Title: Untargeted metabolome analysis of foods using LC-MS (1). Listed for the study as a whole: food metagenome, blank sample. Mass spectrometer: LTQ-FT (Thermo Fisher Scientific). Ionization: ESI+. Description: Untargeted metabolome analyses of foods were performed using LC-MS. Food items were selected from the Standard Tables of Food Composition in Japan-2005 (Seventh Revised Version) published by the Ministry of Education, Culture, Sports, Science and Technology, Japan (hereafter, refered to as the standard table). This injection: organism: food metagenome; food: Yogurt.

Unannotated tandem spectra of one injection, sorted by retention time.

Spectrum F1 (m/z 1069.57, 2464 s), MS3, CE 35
strong (>30%): 623.340 755.372 883.534
medium (5-30%): 424.236 495.325 684.309
weak (<5%): 727.532 809.559

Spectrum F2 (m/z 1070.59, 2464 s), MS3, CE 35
strong (>30%): 756.320 883.519 884.527
medium (5-30%): 495.162 496.420 623.475 624.402 684.338 685.322 755.350 810.499
weak (<5%): 809.529 981.455

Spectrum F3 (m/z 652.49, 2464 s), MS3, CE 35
strong (>30%): 244.164 530.493
medium (5-30%): 521.557 579.727 609.115 643.549
weak (<5%): 245.080 357.271 531.478

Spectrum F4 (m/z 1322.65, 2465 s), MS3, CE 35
strong (>30%): 1294.660 1304.748 1305.770
medium (5-30%): 472.350 703.572 720.808 744.567 746.398 798.609 816.398 860.695 887.788 898.552 915.604 924.745 958.631 981.299 1060.538 1062.620 1078.209 1078.841 1141.859 1142.843 1159.753 1180.753 1190.558 1205.258 1206.151 1208.994 1223.661 1249.570 1276.671 1277.582 1287.792
weak (<5%): 763.605 1175.750

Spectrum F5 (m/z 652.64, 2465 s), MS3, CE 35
strong (>30%): 530.575
medium (5-30%): 244.180 245.213 565.564 570.572 643.668
weak (<5%): 217.103 521.634

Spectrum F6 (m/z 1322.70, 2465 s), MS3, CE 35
strong (>30%): 1078.713 1294.785 1304.791 1305.888
medium (5-30%): 616.572 656.745 669.304 746.458 763.469 816.413 897.674 898.586 900.543 915.504 958.535 980.566 1033.653 1060.581 1061.304 1062.462 1063.996 1141.839 1159.432 1195.807 1208.863 1210.046 1222.588 1223.676 1225.719 1259.664 1277.002
weak (<5%): 599.138 821.748 1042.808 1180.761 1190.780

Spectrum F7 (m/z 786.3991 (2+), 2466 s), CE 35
strong (>30%): 1069.539
medium (5-30%): 390.320 503.321 763.406 809.469 883.457 1023.526 1070.568 1182.644 1186.612 1257.569 1329.618 1385.596
weak (<5%): 549.462 769.163

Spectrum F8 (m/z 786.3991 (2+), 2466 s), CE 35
strong (>30%): 1069.526 1070.580
medium (5-30%): 243.078 390.356 503.202 763.394 809.494 883.460 1023.574 1182.629 1183.720 1186.459 1257.610 1258.691 1329.661 1330.754 1385.599 1386.750
weak (<5%): 391.291 769.183 810.450

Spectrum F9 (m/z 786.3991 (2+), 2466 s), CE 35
strong (>30%): 390.231 503.258 1069.583 1070.542
medium (5-30%): 243.082 391.245 504.313 549.419 763.403 764.440 809.475 810.546 883.491 1023.506 1071.570 1182.659 1183.629 1187.479 1257.618 1258.661 1329.630 1330.770 1385.614 1386.598
weak (<5%): 1331.713 1387.832

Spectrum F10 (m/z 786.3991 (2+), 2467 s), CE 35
strong (>30%): 390.233 1069.739 1070.629
medium (5-30%): 243.081 391.311 503.250 504.286 763.417 764.432 769.739 809.441 810.466 1024.521 1071.561 1182.744 1183.667 1184.690 1187.762 1257.637 1258.600 1330.719 1331.720 1386.029 1386.727 1387.655
weak (<5%): 315.316 486.206 549.347 1072.584 1187.002 1259.583

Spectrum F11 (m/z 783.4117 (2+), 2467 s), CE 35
strong (>30%): 652.465 1059.550 1322.722
medium (5-30%): 244.162 530.351 710.492 1060.622 1303.697 1323.725
weak (<5%): 507.212 643.768 653.576

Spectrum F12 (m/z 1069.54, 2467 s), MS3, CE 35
strong (>30%): 623.431 755.396 883.414
medium (5-30%): 424.262 495.329 684.373 727.493 809.416
weak (<5%): 467.461
